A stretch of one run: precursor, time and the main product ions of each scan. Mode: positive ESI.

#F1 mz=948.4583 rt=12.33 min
strong (>30%): 811.4592 812.4636
medium (5-30%): 121.1002 144.1005 226.9507 244.9808 293.9644 309.8649 329.1155 362.9260 392.1306 441.3007 483.3527 493.1869 523.6039 539.3152 584.2500 668.2719 677.0676 813.4529 815.5692 863.4819 880.4228 902.4321 945.6613 945.7120 946.1789 946.7524

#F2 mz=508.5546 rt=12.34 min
strong (>30%): 239.9593 256.2616 284.2955 373.2106 506.3387 506.4843 506.5656
medium (5-30%): 121.1003 158.9619 220.0647 230.1111 257.2664 259.1238 261.0939 304.1170 326.3533 397.2256 432.2403 436.4904 453.7834 454.5102 469.8130 476.7926 478.5014 490.4606 492.4718 505.2335 505.2693

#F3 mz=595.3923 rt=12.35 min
strong (>30%): 139.0773 171.0662 175.9588 221.1344 259.1174 268.3152 282.3133 284.2865 287.1517 292.9593 311.2957 318.1995 349.1732 365.2242 372.2459 464.5305 511.2301 511.3966 525.2966 525.3436 526.2894 531.2545 537.3077 552.4376 562.3537 563.4812 593.3627
medium (5-30%): 539.3526

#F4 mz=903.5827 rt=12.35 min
strong (>30%): 209.0844 226.9497 265.9675 349.2104 362.9351 429.0859 476.2454 494.5664 546.2590 575.2739 583.2511 593.2794 605.2800 606.2806 607.2773 625.2465 634.8906 661.3124 770.8480 779.5836 780.5726 837.4667 838.4966 839.4968 899.5673 900.7013 900.7583 901.5763

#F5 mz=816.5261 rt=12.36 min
strong (>30%): 585.2566 812.4655 813.4657 813.6578 814.4747
medium (5-30%): 150.1267 226.9544 270.9828 302.2083 447.9048 469.2757 470.2690 484.1189 495.5616 521.0064 541.3071 578.5276 583.2499 584.2516 586.4518 587.3694 589.4800 590.4723 751.5153 751.5735 787.4747 814.6625 814.9327

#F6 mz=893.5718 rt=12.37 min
strong (>30%): 539.2403 540.2452
medium (5-30%): 541.2321 615.2573 616.2537 891.6767
weak (<5%): 257.1097 270.9905 287.0670 313.2640 315.2355 362.9157 387.2996 538.2286 539.4069 542.2383 551.4086 556.2404 557.2778 570.2636 583.8892 585.2490 888.9062 889.5701 889.6693 890.5079 890.6882 891.5161

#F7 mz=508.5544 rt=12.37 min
strong (>30%): 256.2611 257.2645 438.2351 506.5765
medium (5-30%): 98.0350 144.0813 171.0659 228.2314 238.2731 238.9492 240.2672 242.2914 243.1252 245.1053 254.2879 255.2946 266.2787 284.2931 285.2913 311.7869 371.1725 423.7773 485.9541 491.4561 505.3804 505.8188 506.3313 506.4768

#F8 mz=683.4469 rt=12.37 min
strong (>30%): 266.0937 271.1412 295.1901 298.2745 348.1623 379.9116 395.2806 400.3359 411.8582 442.5167 484.3196 493.2573 494.5882 495.2720 525.2877 529.3035 546.4838 551.3478 603.3602 611.6228 613.3472 639.5169 663.4513 667.9455 679.7255 681.0021 681.2981 681.3942

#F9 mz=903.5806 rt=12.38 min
strong (>30%): 226.9529 239.0937 357.0648 430.9130 461.2212 492.2740 494.5661 503.2358 505.2149 520.2467 521.2510 575.2626 581.2272 590.2812 604.3087 605.2704 613.4053 636.2933 661.2980 779.5848 837.4788 839.4710 889.7191 899.5770 899.6987 900.5496 900.6904 901.5875

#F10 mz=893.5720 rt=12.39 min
strong (>30%): 539.2396 540.2444
medium (5-30%): 494.5546 541.2453 615.2578 616.2653 889.6821
weak (<5%): 226.9510 262.1393 313.2674 441.2911 527.2014 538.2351 542.2166 543.2211 566.8856 577.3787 583.2407 614.2573 812.4559 827.4253 827.5526 889.5634 890.6288 890.6769 891.5577 891.6282 891.6992

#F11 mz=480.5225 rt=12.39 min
strong (>30%): 228.2316 256.2617 441.2985 478.5279
medium (5-30%): 98.9847 139.0794 195.0586 200.1570 222.1262 235.1203 257.2713 298.3053 340.3513 345.2320 362.2223 395.1262 400.9809 469.1723 476.3878 477.2346 477.3393 478.3265

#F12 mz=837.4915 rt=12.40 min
strong (>30%): 173.0765 226.9496 228.9682 270.9839 291.1945 377.2689 535.5051 583.4311 615.4978 616.4925 771.4742 775.5306
medium (5-30%): 216.9206 230.9966 239.2397 313.2701 337.2715 339.0423 418.2661 549.3033 574.4948 581.2370 584.2473 584.2831 637.4063 791.7109 833.6779 835.5763

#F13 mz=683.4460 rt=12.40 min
strong (>30%): 111.1166 158.9641 193.2014 199.1028 216.0687 226.9497 230.9776 271.1640 290.1324 306.2644 321.2440 327.1726 407.9067 413.3411 426.3161 430.2440 495.2735 546.4891 549.4852 613.3347 614.3465 616.5709 619.5798 638.5258 663.4507 664.0790 681.2719 681.3978

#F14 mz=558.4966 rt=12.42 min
strong (>30%): 135.0175 198.0681 200.1343 226.9525 266.2751 383.0236 387.1855 407.8702 473.1059 488.1708 491.2791 494.1275 508.1745 510.5408 512.5477 516.9803 521.8318 529.3165 532.0022 536.5456 537.4954 555.3878 555.8362 556.1740 556.3483 556.4622 556.5359 556.5823

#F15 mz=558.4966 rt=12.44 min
strong (>30%): 216.9265 218.9202 226.9524 228.2308 294.9434 331.1750 349.1831 352.9084 357.0489 393.1978 411.2679 420.2329 420.8939 463.7144 477.0515 510.5584 511.5612 515.3209 541.4271 554.8677 555.3095 555.4370 555.5707 556.2344 556.2926 556.5676 556.8445

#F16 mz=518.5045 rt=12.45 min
strong (>30%): 133.0801 226.9506 254.1287 259.1164 262.2649 270.2796 270.3145 305.0568 321.2006 379.9148 383.3114 404.3216 435.3630 441.3445 453.1801 456.2516 460.3148 465.2881 485.7819 492.8144 515.3041 515.3906 515.4429 516.7490

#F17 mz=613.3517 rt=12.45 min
strong (>30%): 201.0865 221.1099 226.9522 237.2571 255.2336 283.2579 285.1045 285.3397 301.1703 311.2992 312.3309 315.0617 349.1868 358.2567 406.9381 458.2596 461.2543 474.1272 481.2933 528.8687 529.2152 550.2399 554.0125 576.3931 588.0150 610.3884 610.6540 611.3849

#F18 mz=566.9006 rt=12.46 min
strong (>30%): 226.9515 362.9261 430.9171
medium (5-30%): 158.9644 227.9561 259.1136 265.9625 282.2834 294.9395 337.2678 363.9280 371.2171 430.9765 431.9144 465.3403 467.2607 481.2722 482.5291 499.9115 507.3050 519.8162 521.3414 522.5563 532.3512 545.3933 564.6476 565.3173 565.3688

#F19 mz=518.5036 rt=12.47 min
strong (>30%): 121.0978 145.1027 158.9666 185.8884 207.0980 214.9675 226.9627 242.9854 263.1290 270.3192 293.7696 315.0022 320.1395 352.2724 363.9394 379.9111 382.9265 446.2993 453.3079 478.2393 478.3133 481.2722 482.3290 485.8099 503.2834 515.2697 515.3499

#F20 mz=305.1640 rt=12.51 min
strong (>30%): 305.1633
medium (5-30%): 241.2288 302.1791 303.1527
weak (<5%): 174.1195 212.2428 303.1121 303.1968

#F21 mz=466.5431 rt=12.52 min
strong (>30%): 466.5423
medium (5-30%): 90.9766 155.1401 156.9544 158.9673 161.1369 226.9532 242.2899 284.2782 290.1449 294.1815 362.9340 367.2372 428.2862 432.7840 463.2910 463.7886 464.2904
weak (<5%): 464.1402

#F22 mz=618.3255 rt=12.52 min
strong (>30%): 315.0626 317.0609 333.0755 335.0729 521.2326 577.2997
medium (5-30%): 136.1159 158.9698 226.9525 237.1127 316.0675 334.0754 397.2407 450.2215 465.2316 467.1712 510.3625 522.2327 523.2325 524.2402 562.2615 563.2550 571.4011 578.2958 579.2916 580.3076 582.4062 615.3601

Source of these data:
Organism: Cyanobacteria
Mass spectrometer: maXis
Preparation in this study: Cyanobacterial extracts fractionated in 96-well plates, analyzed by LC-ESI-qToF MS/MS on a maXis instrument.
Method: LC-ESI-qToF MS/MS, maXis
Dataset: Cyanobacteria
Accession: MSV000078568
